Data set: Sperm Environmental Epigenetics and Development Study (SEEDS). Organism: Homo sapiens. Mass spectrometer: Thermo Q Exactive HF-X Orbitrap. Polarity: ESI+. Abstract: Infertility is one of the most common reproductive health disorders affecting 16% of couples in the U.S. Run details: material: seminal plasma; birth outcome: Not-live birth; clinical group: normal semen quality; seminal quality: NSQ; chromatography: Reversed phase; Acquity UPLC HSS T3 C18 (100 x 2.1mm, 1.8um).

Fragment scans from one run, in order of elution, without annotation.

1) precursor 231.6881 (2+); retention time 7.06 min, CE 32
S (> 30 %): 188.117; 223.156; 84.081; 199.147; 174.121; 183.911; 165.115; 214.149; 391.258; 166.123. M (10–30 %): 55.055; 167.113; 201.162; 202.132; 81.070; 200.153; 85.028; 192.158.

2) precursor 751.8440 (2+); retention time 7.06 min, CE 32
S (> 30 %): 751.849. M (10–30 %): 110.072; 743.339. W (≤ 10 %): 743.838; 119.081; 729.836; 129.103; 730.340; 679.307; 670.311; 742.848; 136.076; 678.824; 687.818; 621.795; 579.775; 544.272; 431.204.

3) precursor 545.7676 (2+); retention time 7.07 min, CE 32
S (> 30 %): 120.081; 398.707; 824.401; 614.266. M (10–30 %): 267.134; 796.418; 399.208; 249.123; 825.398; 500.220; 404.193. W (≤ 10 %): 472.238; 536.762; 390.193; 412.705; 597.236; 486.240; 86.096.

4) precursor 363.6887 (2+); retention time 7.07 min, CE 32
S (> 30 %): 110.072; 84.081; 318.206; 136.077; 234.153; 90.103; 143.996; 261.962; 57.323; 70.066; 433.129; 63.529; 312.534.

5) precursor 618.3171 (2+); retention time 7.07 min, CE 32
S (> 30 %): 245.077; 358.161; 217.082; 86.096. M (10–30 %): 666.320; 129.102; 765.389; 136.076; 471.245; 226.120; 243.146; 181.061; 503.253; 389.210; 147.076. W (≤ 10 %): 878.474; 199.180; 199.072.

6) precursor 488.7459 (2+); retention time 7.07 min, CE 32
S (> 30 %): 120.081; 70.065; 500.221; 341.685; 710.358. M (10–30 %): 267.133; 120.065; 86.097; 72.081; 682.362; 386.179; 136.076; 249.122; 299.140; 74.060. W (≤ 10 %): 711.352; 342.185; 479.740.

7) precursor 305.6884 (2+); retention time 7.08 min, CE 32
S (> 30 %): 84.044; 481.327; 130.050; 288.170. M (10–30 %): 296.678; 436.308; 265.166; 463.318; 256.162; 400.284; 85.029; 482.327; 242.164; 233.160; 288.671; 84.081; 417.310. W (≤ 10 %): 297.177.

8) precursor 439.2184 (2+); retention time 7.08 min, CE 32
S (> 30 %): 88.039; 110.072; 133.061; 156.077; 430.213; 84.044. M (10–30 %): 412.696; 244.092; 421.702; 227.068; 599.299; 442.264; 297.187; 403.691; 395.170; 382.683; 421.216; 84.081.

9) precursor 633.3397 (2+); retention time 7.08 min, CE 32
S (> 30 %): 633.341. M (10–30 %): 110.072; 185.165; 129.103. W (≤ 10 %): 101.071; 925.460; 1053.524; 136.076; 213.162; 102.055; 627.644; 130.051; 201.125; 147.114; 583.811; 527.265; 584.298; 261.063.

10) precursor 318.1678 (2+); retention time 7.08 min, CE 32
S (> 30 %): 110.072; 156.078; 249.099; 267.110; 84.045; 221.105; 297.184. M (10–30 %): 81.070; 218.872; 202.874; 285.125; 213.125; 220.886; 183.115; 156.050; 69.235.

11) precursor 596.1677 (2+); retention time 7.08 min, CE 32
S (> 30 %): 596.162. M (10–30 %): 223.108; 110.072; 462.296; 1169.357; 86.096; 1170.335; 84.045; 129.102. W (≤ 10 %): 136.076; 251.101; 84.081; 185.167; 463.299; 577.331; 245.077; 101.071; 102.055.

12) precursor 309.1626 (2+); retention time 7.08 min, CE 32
S (> 30 %): 134.060; 110.072; 262.896; 267.111; 156.078; 249.099; 208.885; 218.869; 221.103. M (10–30 %): 190.872; 285.122; 176.080; 81.070; 236.884; 120.759; 189.186; 102.598.

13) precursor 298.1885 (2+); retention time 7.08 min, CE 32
S (> 30 %): 300.062. M (10–30 %): 282.050; 284.033; 301.059; 281.054. W (≤ 10 %): 266.020; 73.047; 302.804; 283.040; 285.031; 81.070; 84.080; 227.656; 298.189; 132.452; 267.999; 50.773; 93.070.

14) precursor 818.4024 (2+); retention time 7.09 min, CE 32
S (> 30 %): 818.398; 1197.556; 599.281. M (10–30 %): 599.778; 1198.525; 326.173; 129.103. W (≤ 10 %): 411.257; 197.129; 187.144; 421.244; 308.164; 136.076; 225.125; 393.250; 499.261; 655.831; 1051.457.

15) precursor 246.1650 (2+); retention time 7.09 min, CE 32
S (> 30 %): 183.913; 237.160; 217.954; 213.960; 199.943. M (10–30 %): 231.970; 201.923; 114.103; 246.169; 81.070; 215.164; 203.939; 185.927; 70.065; 237.661; 188.125; 228.157. W (≤ 10 %): 168.126.

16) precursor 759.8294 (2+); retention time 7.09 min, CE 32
S (> 30 %): 106.050; 193.082; 136.076; 216.098; 129.102; 175.072; 105.066; 110.071; 462.298; 1000.982; 1000.476; 750.616; 940.139; 157.061; 181.062; 147.076; 948.128; 129.067.

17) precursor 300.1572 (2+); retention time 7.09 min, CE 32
S (> 30 %): 141.091; 211.133. M (10–30 %): 302.057; 282.052; 87.044; 167.108; 125.096; 110.072. W (≤ 10 %): 156.079; 267.111; 71.050; 51.234; 100.116; 272.415; 286.015; 65.616; 86.096; 205.309.

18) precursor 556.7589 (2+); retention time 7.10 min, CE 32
S (> 30 %): 110.072; 86.097; 84.081; 129.102; 84.045; 159.048; 136.077. M (10–30 %): 261.064; 335.098; 155.083; 177.060; 101.071; 120.081; 102.055; 548.269; 311.135; 201.123; 550.263.

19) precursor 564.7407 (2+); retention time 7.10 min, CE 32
S (> 30 %): 546.300; 443.273; 110.071; 462.296. M (10–30 %): 86.097; 547.302; 461.286; 444.273; 442.272; 84.044; 426.252; 213.098. W (≤ 10 %): 528.294; 425.264; 111.074; 129.102; 647.338; 185.165.

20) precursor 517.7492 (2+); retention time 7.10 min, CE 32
S (> 30 %): 202.082; 188.071; 603.324; 833.414; 508.745; 509.239; 732.367; 157.061; 115.050; 205.097; 185.056. M (10–30 %): 500.229; 159.092; 408.206; 84.044; 474.285; 86.096; 834.412.

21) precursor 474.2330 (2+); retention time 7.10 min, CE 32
S (> 30 %): 732.368; 188.071; 603.326; 465.228; 465.723; 188.105; 87.055; 216.098; 205.097; 171.076; 442.716; 143.082; 88.040; 159.092; 74.060; 84.044; 129.066; 86.097.

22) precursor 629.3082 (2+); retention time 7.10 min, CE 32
S (> 30 %): 629.309. M (10–30 %): 245.077; 217.082; 787.371; 900.459; 358.161. W (≤ 10 %): 688.303; 181.061; 620.800; 130.050; 147.076; 110.071; 507.275; 1013.538; 471.247; 901.467; 621.298; 788.386.

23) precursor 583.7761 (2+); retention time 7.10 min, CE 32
S (> 30 %): 561.782; 110.071; 212.139; 562.283; 86.096; 156.077; 186.124; 240.135; 883.429; 768.404. M (10–30 %): 768.899; 669.333; 784.357; 113.071; 532.268; 84.081; 129.103; 84.045.

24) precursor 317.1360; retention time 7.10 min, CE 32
S (> 30 %): 317.136. W (≤ 10 %): 110.072; 84.080; 299.200; 107.048; 288.915; 251.196.

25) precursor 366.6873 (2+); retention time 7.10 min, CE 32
S (> 30 %): 188.071; 159.092; 397.183; 130.065; 86.096; 205.097. M (10–30 %): 334.679; 84.044; 510.268; 70.065; 112.087; 146.060; 482.272; 115.087; 102.055. W (≤ 10 %): 369.188; 335.181; 132.081.

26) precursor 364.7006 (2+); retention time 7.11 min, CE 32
S (> 30 %): 84.044; 86.096; 197.129; 101.071. M (10–30 %): 132.102; 254.148; 84.081; 321.256; 243.134; 341.180; 226.118; 323.170; 313.186; 129.066; 235.123; 236.164; 243.638; 169.134.

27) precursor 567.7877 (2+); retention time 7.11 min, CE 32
S (> 30 %): 86.097; 558.782; 567.790; 185.165; 110.071; 84.045; 559.283; 646.583; 129.103; 501.268. M (10–30 %): 84.081; 102.055; 223.109; 101.071; 505.291; 464.300; 642.083; 463.280.

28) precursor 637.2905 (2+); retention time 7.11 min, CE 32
S (> 30 %): 110.072; 130.050; 147.077; 462.295; 463.304. M (10–30 %): 129.102; 628.787; 101.071; 508.300; 102.055; 136.075; 618.338; 573.268; 619.337; 1115.516; 564.748; 195.085. W (≤ 10 %): 655.319.

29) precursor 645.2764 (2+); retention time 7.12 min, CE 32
S (> 30 %): 110.072; 593.764; 201.124; 129.103. M (10–30 %): 594.267; 147.076; 130.050; 136.075; 636.769; 159.048; 101.071; 572.238; 810.098; 810.435; 120.081; 261.059; 245.077; 462.296.

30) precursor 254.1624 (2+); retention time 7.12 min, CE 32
S (> 30 %): 81.070; 114.103; 99.080; 288.195; 347.244. M (10–30 %): 72.081; 196.120. W (≤ 10 %): 187.116; 236.151; 97.076; 161.120; 79.054; 234.149; 82.073; 289.198; 330.217; 348.246; 70.065.
